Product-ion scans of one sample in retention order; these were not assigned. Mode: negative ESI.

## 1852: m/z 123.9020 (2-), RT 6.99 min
79.9571 3
80.9564 1
94.9807 2
95.9801 1
95.9841 2
123.9020 100

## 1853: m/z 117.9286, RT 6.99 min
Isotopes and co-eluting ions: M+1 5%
100.9259 10
117.9287 100

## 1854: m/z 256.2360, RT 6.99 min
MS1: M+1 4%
135.9097 1
256.2363 100

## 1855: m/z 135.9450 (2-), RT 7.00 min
80.9649 8
109.9420 81
135.9451 100

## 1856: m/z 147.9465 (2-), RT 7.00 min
103.9567 100
147.9464 7

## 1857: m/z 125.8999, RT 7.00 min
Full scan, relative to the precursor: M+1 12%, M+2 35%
56.9797 1
57.9751 1
125.8998 100

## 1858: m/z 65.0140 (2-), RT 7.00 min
64.0062 3
65.0140 100

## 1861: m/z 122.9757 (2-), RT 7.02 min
64.9698 2
79.9570 50
94.9807 49
122.9758 100

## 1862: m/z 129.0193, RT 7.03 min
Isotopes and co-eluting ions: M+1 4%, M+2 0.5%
85.0293 100
129.0194 11

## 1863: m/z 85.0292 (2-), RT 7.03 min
68.9558 5
85.0293 100

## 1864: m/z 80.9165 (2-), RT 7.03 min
80.9165 100
80.9648 1

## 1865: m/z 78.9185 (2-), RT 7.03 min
78.9185 100

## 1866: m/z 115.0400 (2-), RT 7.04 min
71.0134 5
71.0498 100
97.0294 14
97.9312 9
115.0400 75

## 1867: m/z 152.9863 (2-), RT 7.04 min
76.9699 13
79.9570 33
120.9601 100
152.9864 84

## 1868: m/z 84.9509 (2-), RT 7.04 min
68.9558 3
84.9509 100

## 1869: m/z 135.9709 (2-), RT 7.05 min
80.9649 7
109.9420 61
135.9710 100

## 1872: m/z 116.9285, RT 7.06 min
99.9257 11
116.9286 100

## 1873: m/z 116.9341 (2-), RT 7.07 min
99.9257 100

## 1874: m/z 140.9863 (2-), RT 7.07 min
59.0132 89
96.9600 19
122.9758 13
140.9863 100

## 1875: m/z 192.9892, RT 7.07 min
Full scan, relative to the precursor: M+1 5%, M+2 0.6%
79.9570 1
80.9648 3
97.8993 1
114.9366 1
118.9923 1
142.9924 8
192.9893 100

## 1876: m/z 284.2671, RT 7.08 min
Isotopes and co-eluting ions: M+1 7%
94.9966 1
110.9247 1
116.0232 1
120.0846 1
128.9598 1
214.1488 1
223.2431 1
254.8727 1
257.1262 1
284.2676 100

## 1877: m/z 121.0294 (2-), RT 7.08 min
76.9699 4
80.9755 1
83.6162 1
92.0267 2
104.7210 1
106.2153 1
112.8119 1
115.1786 1
121.0295 100
123.6385 1

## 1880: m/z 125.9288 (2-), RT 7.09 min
56.9798 2
125.9289 100

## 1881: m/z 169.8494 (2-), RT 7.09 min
78.9185 5
80.1963 1
80.9165 11
85.3281 1
114.4426 1
134.8654 3
169.8497 100
174.9146 1
175.8250 1
189.3339 1

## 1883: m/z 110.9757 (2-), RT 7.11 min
79.9570 10
80.9649 2
95.9522 3
110.9757 100

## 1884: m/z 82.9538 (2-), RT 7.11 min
66.9587 3
82.9539 100

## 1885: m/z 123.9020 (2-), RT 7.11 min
79.9570 3
80.9564 1
94.9807 1
95.9803 1
95.9840 2
123.9020 100

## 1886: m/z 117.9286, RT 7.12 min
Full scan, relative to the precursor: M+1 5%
100.9258 9
117.9287 100

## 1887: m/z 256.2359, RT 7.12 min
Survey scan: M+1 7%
82.1091 1
83.8928 1
99.0227 1
110.9500 1
114.9364 1
137.8488 1
189.9522 1
246.0551 1
254.2333 1
256.2362 100

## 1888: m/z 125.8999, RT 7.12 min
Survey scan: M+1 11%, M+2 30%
114.1305 1
125.8998 100

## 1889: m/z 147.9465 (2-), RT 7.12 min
103.9567 100
147.9465 5

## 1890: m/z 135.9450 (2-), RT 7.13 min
80.9648 7
109.9420 83
135.9451 100

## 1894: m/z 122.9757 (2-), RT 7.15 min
64.9697 3
79.9570 54
94.9807 49
122.9758 100

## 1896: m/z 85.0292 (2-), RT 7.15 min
68.9558 5
85.0293 100

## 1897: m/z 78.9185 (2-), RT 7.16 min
78.9185 100

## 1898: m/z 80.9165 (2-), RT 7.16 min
80.9165 100
80.9648 1

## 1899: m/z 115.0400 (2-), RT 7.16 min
71.0134 7
71.0498 100
97.0294 14
97.9312 11
115.0400 71

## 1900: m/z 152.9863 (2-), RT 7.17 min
76.9699 13
79.9570 29
120.9601 100
152.9864 89

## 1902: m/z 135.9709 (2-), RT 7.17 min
80.9649 8
109.9420 55
135.9710 100

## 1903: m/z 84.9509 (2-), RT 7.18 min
68.9558 3
84.9510 100

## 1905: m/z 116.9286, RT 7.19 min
99.9258 11
116.9286 100

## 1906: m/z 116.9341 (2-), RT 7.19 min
99.9258 82
116.9342 100

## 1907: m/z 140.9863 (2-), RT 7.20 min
59.0133 64
96.9600 23
122.9759 11
140.9864 100

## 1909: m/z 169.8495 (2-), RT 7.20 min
78.9186 5
80.9165 10
104.0849 1
124.9661 1
130.6951 1
134.8659 1
146.7290 1
151.8377 1
169.8497 100
171.4026 1

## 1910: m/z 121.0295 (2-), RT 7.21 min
55.2357 1
65.5679 1
69.5990 1
76.9699 3
81.9750 1
92.0265 1
93.0344 1
121.0295 100
130.7413 1
133.1035 1

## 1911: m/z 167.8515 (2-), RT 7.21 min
55.4975 1
78.9185 17
84.7756 1
88.4108 1
132.8419 1
132.8679 1
153.0068 5
158.7232 1
167.8516 100
178.6269 1

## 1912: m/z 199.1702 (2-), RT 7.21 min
91.6338 1
93.9433 1
96.9600 11
134.6045 1
135.0450 4
145.8649 1
176.0020 1
199.1704 100
216.0691 1
218.0441 1

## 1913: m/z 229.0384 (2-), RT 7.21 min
96.9600 31
122.9757 4
229.0387 100

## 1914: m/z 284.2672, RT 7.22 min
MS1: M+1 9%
61.0711 1
86.9411 1
135.1349 1
159.9729 1
284.2676 100

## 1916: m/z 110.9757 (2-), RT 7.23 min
79.9571 9
80.9648 2
95.9345 1
95.9522 2
98.2909 1
110.9757 100

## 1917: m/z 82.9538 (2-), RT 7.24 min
66.9587 4
82.9539 100

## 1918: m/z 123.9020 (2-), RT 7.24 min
79.9570 5
80.9564 2
94.9807 2
95.9801 1
95.9843 2
123.9021 100

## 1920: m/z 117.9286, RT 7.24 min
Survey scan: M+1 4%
100.9259 11
117.9287 100

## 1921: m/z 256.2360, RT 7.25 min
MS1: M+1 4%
57.0365 1
71.0495 1
101.9230 1
106.9221 1
114.9361 1
128.9932 1
140.8158 1
143.9496 1
256.2362 100

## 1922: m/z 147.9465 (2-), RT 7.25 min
103.9567 100
147.9466 8

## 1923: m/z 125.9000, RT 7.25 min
83.9090 1
95.0129 1
125.8998 100

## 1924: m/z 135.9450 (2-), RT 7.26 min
80.9648 9
109.9420 84
135.9451 100

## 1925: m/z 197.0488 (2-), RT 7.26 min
79.9570 6
94.9808 9
115.0400 8
117.0458 2
126.9050 1
133.0408 3
165.0228 1
187.3841 1
197.0490 100
201.1814 1

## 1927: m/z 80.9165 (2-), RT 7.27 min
80.9165 100

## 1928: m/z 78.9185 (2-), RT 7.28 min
78.9185 100

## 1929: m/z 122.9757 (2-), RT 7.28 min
64.9697 2
79.9570 50
94.9807 50
122.9758 100

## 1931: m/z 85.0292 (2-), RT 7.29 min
68.9559 6
85.0293 100

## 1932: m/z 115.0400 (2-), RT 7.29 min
71.0134 4
71.0498 100
97.0294 14
97.9313 14
115.0400 73

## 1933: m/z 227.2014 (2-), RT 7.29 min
80.3608 1
96.2133 1
111.7059 1
138.1586 1
167.8515 1
183.1391 3
212.3647 1
216.5924 1
227.2017 100
229.6289 1

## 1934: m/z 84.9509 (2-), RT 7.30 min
68.9558 4
84.9510 100

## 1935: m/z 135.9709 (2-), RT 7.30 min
80.9650 6
109.9420 51
135.9710 100

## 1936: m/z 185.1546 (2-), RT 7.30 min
96.9601 33
99.7361 1
112.7271 1
122.9756 2
139.9449 1
185.1547 100

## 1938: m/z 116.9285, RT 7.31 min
99.9258 12
116.9286 100

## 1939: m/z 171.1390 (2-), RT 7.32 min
57.5460 1
79.9571 2
80.9165 8
84.1089 1
171.1391 100

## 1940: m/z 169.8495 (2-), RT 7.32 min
78.9185 5
80.9165 12
169.8497 100

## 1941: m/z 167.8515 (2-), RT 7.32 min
78.9185 17
153.0069 1
167.8516 100

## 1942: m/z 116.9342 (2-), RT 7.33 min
99.9258 100

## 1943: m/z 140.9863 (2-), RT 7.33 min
59.0133 73
96.9600 26
122.9758 14
140.9864 100

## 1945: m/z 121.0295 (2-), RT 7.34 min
71.1720 1
92.7777 1
96.1137 1
97.3744 1
111.4895 1
121.0295 100
126.1493 1
128.0177 1
128.3805 1

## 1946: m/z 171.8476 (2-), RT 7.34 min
80.9165 17
171.8478 100

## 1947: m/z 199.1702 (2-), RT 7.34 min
96.9600 12
108.0408 1
110.2523 1
120.9265 1
132.7307 1
133.2129 1
135.0450 4
137.0063 1
144.3120 1
199.1704 100

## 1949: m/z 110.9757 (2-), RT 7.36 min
79.9570 9
80.9648 1
95.9522 3
98.2904 1
110.9757 100

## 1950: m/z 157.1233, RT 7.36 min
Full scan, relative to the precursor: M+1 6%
156.9136 1
157.0869 2
157.1234 100

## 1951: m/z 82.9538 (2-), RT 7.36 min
66.9588 4
82.9539 100

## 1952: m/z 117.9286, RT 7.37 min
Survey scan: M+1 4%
100.9259 11
117.9287 100

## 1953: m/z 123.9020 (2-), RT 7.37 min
79.9570 6
80.9564 2
94.9807 3
95.9801 1
95.9841 3
123.9021 100

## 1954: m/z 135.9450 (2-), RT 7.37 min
80.9648 8
105.9603 3
109.9420 80
135.9451 100

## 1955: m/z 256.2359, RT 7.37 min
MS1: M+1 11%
61.9877 1
73.9278 1
88.9580 1
114.9362 3
122.9076 1
181.9540 1
256.2363 100

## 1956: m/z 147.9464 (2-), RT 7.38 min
103.9567 100
147.9467 11

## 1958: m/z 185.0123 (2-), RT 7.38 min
79.9571 2
80.9165 22
96.9600 38
122.9756 5
185.0126 100

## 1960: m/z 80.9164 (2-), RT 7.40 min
80.9165 100

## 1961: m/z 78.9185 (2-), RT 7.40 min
78.9185 100

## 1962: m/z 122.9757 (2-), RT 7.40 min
64.9697 2
79.9570 52
94.9807 50
122.9758 100

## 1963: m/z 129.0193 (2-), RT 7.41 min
85.0293 100
129.0194 10

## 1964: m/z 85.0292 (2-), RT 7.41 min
68.9558 6
85.0292 100

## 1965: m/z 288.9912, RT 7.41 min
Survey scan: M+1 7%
204.9893 42
218.9861 100
224.9956 20
288.9914 6

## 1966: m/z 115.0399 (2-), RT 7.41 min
71.0134 8
71.0498 100
97.0293 11
97.9313 21
115.0400 63

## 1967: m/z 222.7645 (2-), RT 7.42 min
78.9186 2
80.9165 2
80.9649 1
150.0223 1
167.2829 1
177.7335 1
179.3683 1
183.4745 1
222.7648 100
228.2128 1

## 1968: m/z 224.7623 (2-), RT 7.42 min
80.9165 4
83.4399 1
122.9756 3
139.3606 1
143.1077 1
159.9381 1
178.6211 1
185.5986 1
210.5052 1
224.7628 100

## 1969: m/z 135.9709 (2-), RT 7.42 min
80.9649 5
109.9420 60
135.9710 100

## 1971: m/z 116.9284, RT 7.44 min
99.9258 10
116.9286 100

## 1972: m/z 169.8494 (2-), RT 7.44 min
78.9185 6
80.9165 13
169.8496 100

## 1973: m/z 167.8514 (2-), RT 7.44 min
78.9185 19
167.8516 100

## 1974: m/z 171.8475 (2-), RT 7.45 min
80.9165 19
171.8478 100

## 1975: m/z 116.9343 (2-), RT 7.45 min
99.9258 78
116.9342 100

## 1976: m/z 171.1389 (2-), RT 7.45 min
80.9165 29
96.9601 5
171.1391 100

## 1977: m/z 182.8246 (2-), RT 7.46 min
78.9186 42
80.9165 40
80.9649 2
94.9807 2
182.8250 100

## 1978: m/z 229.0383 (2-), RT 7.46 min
96.9600 38
116.9284 2
122.9757 2
147.9466 2
169.8494 5
229.0386 100

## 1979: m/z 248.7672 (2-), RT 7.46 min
93.0345 4
167.8516 70
169.8496 100

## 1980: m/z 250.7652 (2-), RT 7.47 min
120.9601 10
169.8496 100
171.8478 33

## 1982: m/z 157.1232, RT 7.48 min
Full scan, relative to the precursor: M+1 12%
78.9184 1
157.1234 100

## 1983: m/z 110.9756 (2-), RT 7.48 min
79.9570 8
80.9649 2
95.9521 3
98.2911 1
110.9757 100

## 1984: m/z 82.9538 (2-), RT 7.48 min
66.9587 4
82.9539 100

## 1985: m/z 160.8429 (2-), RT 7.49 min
78.9186 100
80.9165 87
160.8431 41

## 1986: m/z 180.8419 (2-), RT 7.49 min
78.9185 55
80.9648 3
99.9257 7
180.8421 100

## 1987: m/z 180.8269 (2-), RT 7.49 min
78.9185 83
80.9164 4
80.9649 4
99.9258 13
180.8271 100

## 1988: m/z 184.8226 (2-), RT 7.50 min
80.9165 83
96.9600 20
184.8229 100

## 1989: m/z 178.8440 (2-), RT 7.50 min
78.9185 2
80.9649 3
99.9258 8
178.8441 100

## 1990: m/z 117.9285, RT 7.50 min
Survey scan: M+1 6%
100.9259 11
117.9287 100

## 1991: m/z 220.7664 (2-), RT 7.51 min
78.9185 5
80.9165 1
80.9648 1
116.9286 7
156.7676 1
158.3835 1
193.9147 1
210.6712 1
214.6262 1
220.7668 100

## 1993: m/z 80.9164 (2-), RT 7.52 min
80.9165 100

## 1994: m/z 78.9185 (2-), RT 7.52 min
78.9185 100

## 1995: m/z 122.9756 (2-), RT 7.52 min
64.9697 2
79.9570 54
94.9807 50
122.9758 100

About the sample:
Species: Mus musculus
Instrument: Thermo Exactive Plus Orbitrap
Method: HILIC, negative mode
Treatment: cystine starvation plus LPS
Time: 9 h
Material: bone marrow-derived macrophages
Genotype: wild type
Run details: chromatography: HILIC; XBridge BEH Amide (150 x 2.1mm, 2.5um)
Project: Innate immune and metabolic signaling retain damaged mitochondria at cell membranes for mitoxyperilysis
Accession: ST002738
